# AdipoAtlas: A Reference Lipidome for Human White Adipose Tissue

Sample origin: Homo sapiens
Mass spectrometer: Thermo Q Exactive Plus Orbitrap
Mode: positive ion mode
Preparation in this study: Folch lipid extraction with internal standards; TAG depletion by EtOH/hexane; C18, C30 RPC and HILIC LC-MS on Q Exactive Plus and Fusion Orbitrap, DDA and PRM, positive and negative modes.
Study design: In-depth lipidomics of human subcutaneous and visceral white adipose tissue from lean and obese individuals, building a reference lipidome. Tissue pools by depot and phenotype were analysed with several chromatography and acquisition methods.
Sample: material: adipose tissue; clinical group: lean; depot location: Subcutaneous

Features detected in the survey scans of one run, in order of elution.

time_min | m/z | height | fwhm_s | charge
0.70 | 167.013 | 1.1e6 | 13 | -
0.74 | 125.986 | 1.5e6 | 24 | -
0.75 | 214.095 | 6.3e5 | 15 | -
0.76 | 214.084 | 6.9e5 | 16 | -
0.76 | 288.922 | 6.6e5 | 20 | -
0.77 | 220.935 | 5.7e5 | 21 | -
0.80 | 100.076 | 5.3e6 | 3 | -
0.82 | 149.023 | 5.1e5 | 4 | -
0.82 | 214.084 | 5.4e5 | 12 | -
0.84 | 210.058 | 1.1e6 | 201 | -
0.84 | 167.013 | 1.1e6 | 8 | 1
0.94 | 629.887 | 1.0e6 | 7 | -
0.94 | 635.874 | 9.2e5 | 8 | -
0.94 | 585.861 | 8.8e5 | 6 | -
0.94 | 448.608 | 6.5e5 | 5 | -
0.94 | 557.681 | 6.1e5 | 7 | -
0.94 | 541.835 | 5.7e5 | 3 | -
0.94 | 406.728 | 5.7e5 | 3 | -
0.95 | 437.254 | 1.9e6 | 9 | -
0.95 | 557.012 | 1.4e6 | 8 | -
0.95 | 481.782 | 1.3e6 | 7 | -
0.95 | 454.952 | 1.2e6 | 9 | -
0.95 | 529.807 | 1.1e6 | 7 | -
0.95 | 528.330 | 1.1e6 | 9 | -
0.95 | 509.804 | 8.8e5 | 7 | -
0.95 | 425.267 | 8.0e5 | 2 | -
0.95 | 570.335 | 5.9e5 | 3 | -
0.95 | 444.244 | 5.8e5 | 3 | -
0.95 | 483.635 | 5.4e6 | 8 | 3
0.95 | 542.336 | 2.9e6 | 6 | 3
0.95 | 525.307 | 2.4e6 | 8 | 2
0.95 | 236.072 | 2.2e6 | 9 | -
0.95 | 390.733 | 1.4e6 | 10 | 2
0.95 | 229.091 | 1.2e6 | 9 | -
0.95 | 432.742 | 1.2e6 | 6 | -
0.95 | 572.022 | 8.1e5 | 8 | -
0.95 | 573.833 | 7.9e5 | 8 | -
0.95 | 575.843 | 6.9e5 | 6 | -
0.96 | 218.920 | 5.4e6 | 5 | -
0.96 | 352.897 | 4.9e6 | 5 | -
0.96 | 468.959 | 4.7e6 | 8 | 3
0.96 | 503.294 | 3.2e6 | 6 | 2
0.96 | 333.207 | 3.0e6 | 10 | -
0.96 | 408.251 | 2.6e6 | 9 | 2
0.96 | 485.287 | 2.3e6 | 5 | 3
0.96 | 439.608 | 1.9e6 | 7 | 3
0.96 | 284.910 | 1.8e6 | 5 | -
0.96 | 738.448 | 1.5e6 | 6 | 2
0.96 | 357.737 | 1.5e6 | 11 | -
0.96 | 415.241 | 1.4e6 | 7 | 2
0.96 | 393.228 | 1.2e6 | 8 | -
0.96 | 760.461 | 9.6e5 | 7 | 2
0.96 | 477.959 | 9.2e5 | 8 | -
0.96 | 463.284 | 7.7e5 | 6 | -
0.96 | 221.170 | 7.7e5 | 8 | -
0.96 | 327.171 | 7.7e5 | 5 | -
0.96 | 523.273 | 6.8e5 | 5 | -
0.96 | 543.988 | 6.7e5 | 5 | 3
0.96 | 655.351 | 6.4e5 | 2 | -
0.96 | 598.355 | 6.3e5 | 4 | -
0.96 | 531.817 | 6.1e5 | 7 | -
0.96 | 356.223 | 5.7e5 | 11 | -
0.96 | 471.266 | 5.6e5 | 9 | -
0.96 | 342.869 | 5.5e5 | 4 | -
0.96 | 548.291 | 5.5e5 | 11 | -
0.97 | 361.169 | 5.0e6 | 7 | 1
0.97 | 420.885 | 4.7e6 | 4 | -
0.97 | 155.054 | 4.4e6 | 10 | -
0.97 | 454.284 | 4.1e6 | 7 | 3
0.97 | 512.986 | 4.1e6 | 7 | 3
0.97 | 630.860 | 3.7e6 | 4 | 2
0.97 | 608.847 | 3.7e6 | 5 | 2
0.97 | 430.265 | 3.7e6 | 10 | 2
0.97 | 542.808 | 3.6e6 | 5 | 2
0.97 | 564.821 | 3.4e6 | 4 | 2
0.97 | 185.065 | 3.1e6 | 9 | -
0.97 | 634.876 | 3.0e6 | 4 | 2
0.97 | 520.795 | 2.8e6 | 4 | 2
0.97 | 488.872 | 2.7e6 | 5 | -
0.97 | 716.435 | 2.6e6 | 6 | 2
0.97 | 393.209 | 2.5e6 | 6 | -
0.97 | 498.782 | 2.5e6 | 5 | 2
0.97 | 454.755 | 2.3e6 | 4 | -
0.97 | 652.873 | 2.3e6 | 6 | 2
0.97 | 459.267 | 2.3e6 | 9 | 2
0.97 | 437.236 | 2.1e6 | 5 | -
0.97 | 702.863 | 2.1e6 | 4 | -
0.97 | 346.222 | 2.0e6 | 7 | -
0.97 | 136.048 | 2.0e6 | 8 | -
0.97 | 609.309 | 1.9e6 | 5 | 1
0.97 | 379.750 | 1.9e6 | 8 | -
0.97 | 499.962 | 1.9e6 | 5 | 3
0.97 | 481.262 | 1.9e6 | 6 | -
0.97 | 476.769 | 1.8e6 | 4 | 2
0.97 | 423.737 | 1.8e6 | 4 | 2
0.97 | 624.847 | 1.7e6 | 4 | -
0.97 | 613.359 | 1.7e6 | 8 | 2
0.97 | 525.288 | 1.7e6 | 5 | -
0.97 | 509.312 | 1.7e6 | 7 | 2
0.97 | 470.611 | 1.6e6 | 5 | 3
